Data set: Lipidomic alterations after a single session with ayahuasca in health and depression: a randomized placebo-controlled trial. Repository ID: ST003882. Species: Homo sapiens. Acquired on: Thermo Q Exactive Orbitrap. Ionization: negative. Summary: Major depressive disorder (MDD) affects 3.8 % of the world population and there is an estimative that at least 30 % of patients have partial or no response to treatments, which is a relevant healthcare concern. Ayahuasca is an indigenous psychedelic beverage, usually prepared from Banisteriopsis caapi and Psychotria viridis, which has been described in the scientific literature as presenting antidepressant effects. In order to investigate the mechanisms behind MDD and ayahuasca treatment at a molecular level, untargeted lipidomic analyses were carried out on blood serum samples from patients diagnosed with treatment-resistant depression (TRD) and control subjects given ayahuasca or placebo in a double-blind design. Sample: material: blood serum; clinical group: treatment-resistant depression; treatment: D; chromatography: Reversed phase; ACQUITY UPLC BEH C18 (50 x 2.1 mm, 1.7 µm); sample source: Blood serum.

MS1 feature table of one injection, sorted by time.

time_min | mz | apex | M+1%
8.89 | 101.0607 | 1.7e5 | -
8.89 | 257.1393 | 1.5e5 | -
8.89 | 313.2384 | 1.5e5 | -
8.91 | 465.3610 | 4.2e5 | -
8.91 | 325.3112 | 4.0e5 | -
8.91 | 676.2919 | 2.9e5 | -
8.91 | 411.3482 | 1.9e5 | -
8.91 | 387.2741 | 1.8e5 | -
8.91 | 299.1862 | 1.7e5 | -
8.91 | 217.0877 | 1.6e5 | -
8.91 | 593.5156 | 1.5e5 | -
8.91 | 718.4648 | 1.4e5 | -
8.92 | 465.5685 | 4.2e5 | -
8.92 | 285.2707 | 2.6e5 | -
8.92 | 541.3464 | 1.7e5 | -
8.92 | 229.1442 | 1.7e5 | -
8.92 | 162.0194 | 1.4e5 | -
8.92 | 257.2396 | 1.3e5 | -
8.93 | 407.2676 | 2.1e5 | -
8.93 | 437.0253 | 2.0e5 | -
8.93 | 487.2091 | 1.9e5 | -
8.93 | 628.3436 | 1.6e5 | -
8.93 | 283.1917 | 1.5e5 | -
8.93 | 259.1550 | 1.4e5 | -
8.93 | 125.0971 | 1.4e5 | -
8.93 | 331.1764 | 1.3e5 | -
8.94 | 519.3487 | 3.7e5 | -
8.94 | 203.0294 | 1.9e5 | -
8.94 | 476.9851 | 1.6e5 | -
8.94 | 333.1555 | 1.5e5 | -
8.94 | 285.2072 | 1.3e5 | -
8.94 | 116.0799 | 1.3e5 | -
8.95 | 169.0169 | 1.1e5 | -
8.95 | 216.0045 | 1.0e5 | -
8.97 | 116.3283 | 3.2e5 | -
8.97 | 202.0294 | 2.7e5 | -
8.97 | 698.3290 | 2.5e5 | -
8.97 | 466.0411 | 1.9e5 | -
8.97 | 425.3638 | 1.8e5 | -
8.97 | 302.9987 | 1.8e5 | -
8.97 | 213.0154 | 1.8e5 | -
8.97 | 165.0407 | 1.2e5 | -
8.98 | 417.3407 | 3.3e5 | -
8.98 | 387.0258 | 3.0e5 | -
8.98 | 592.3209 | 2.8e5 | -
8.98 | 567.2239 | 2.4e5 | -
8.98 | 558.3018 | 2.1e5 | -
8.98 | 529.2694 | 2.0e5 | -
8.98 | 336.9641 | 1.6e5 | -
8.98 | 126.9049 | 1.6e5 | -
8.98 | 371.2081 | 1.5e5 | -
8.98 | 387.3291 | 1.5e5 | -
8.98 | 168.0300 | 1.2e5 | -
8.99 | 141.0225 | 3.5e5 | -
8.99 | 616.2719 | 2.6e5 | -
8.99 | 215.1289 | 2.0e5 | -
8.99 | 255.9490 | 2.0e5 | -
8.99 | 318.9950 | 1.7e5 | -
8.99 | 298.1563 | 1.5e5 | -
8.99 | 248.0797 | 1.4e5 | -
8.99 | 122.0328 | 1.4e5 | -
9.00 | 466.3371 | 3.5e5 | -
9.00 | 224.0230 | 1.2e5 | -
9.02 | 887.5649 | 4.0e5 | 43
9.02 | 228.0451 | 2.9e5 | -
9.02 | 597.2176 | 2.1e5 | -
9.02 | 441.0181 | 2.0e5 | -
9.02 | 466.5825 | 1.5e5 | -
9.02 | 173.1181 | 1.5e5 | -
9.03 | 401.2187 | 2.4e5 | -
9.03 | 625.2864 | 2.3e5 | -
9.03 | 201.0768 | 2.0e5 | -
9.03 | 257.1396 | 1.5e5 | -
9.04 | 697.3267 | 4.0e5 | -
9.04 | 141.0231 | 3.6e5 | -
9.04 | 346.1772 | 2.6e5 | -
9.04 | 387.2029 | 2.3e5 | -
9.04 | 301.0102 | 1.9e5 | -
9.04 | 199.1339 | 1.6e5 | -
9.05 | 497.3155 | 3.4e5 | -
9.05 | 311.9013 | 1.4e5 | -
9.05 | 149.0093 | 1.2e5 | -
9.06 | 141.0111 | 3.4e5 | -
9.06 | 582.3766 | 2.7e5 | -
9.06 | 766.2872 | 2.6e5 | 54
9.06 | 180.0665 | 2.0e5 | -
9.06 | 264.9461 | 1.5e5 | -
9.06 | 315.9276 | 1.3e5 | -
9.08 | 304.9640 | 3.3e5 | -
9.08 | 565.2676 | 2.4e5 | -
9.08 | 434.8601 | 1.9e5 | -
9.08 | 345.1555 | 1.8e5 | -
9.08 | 853.5334 | 1.7e5 | -
9.08 | 425.3645 | 1.5e5 | -
9.08 | 317.1968 | 1.4e5 | -
9.08 | 361.0114 | 1.3e5 | -
9.08 | 116.0800 | 1.3e5 | -
9.09 | 466.2818 | 3.9e5 | -
9.09 | 605.2508 | 2.0e5 | -
9.09 | 113.0608 | 2.0e5 | -
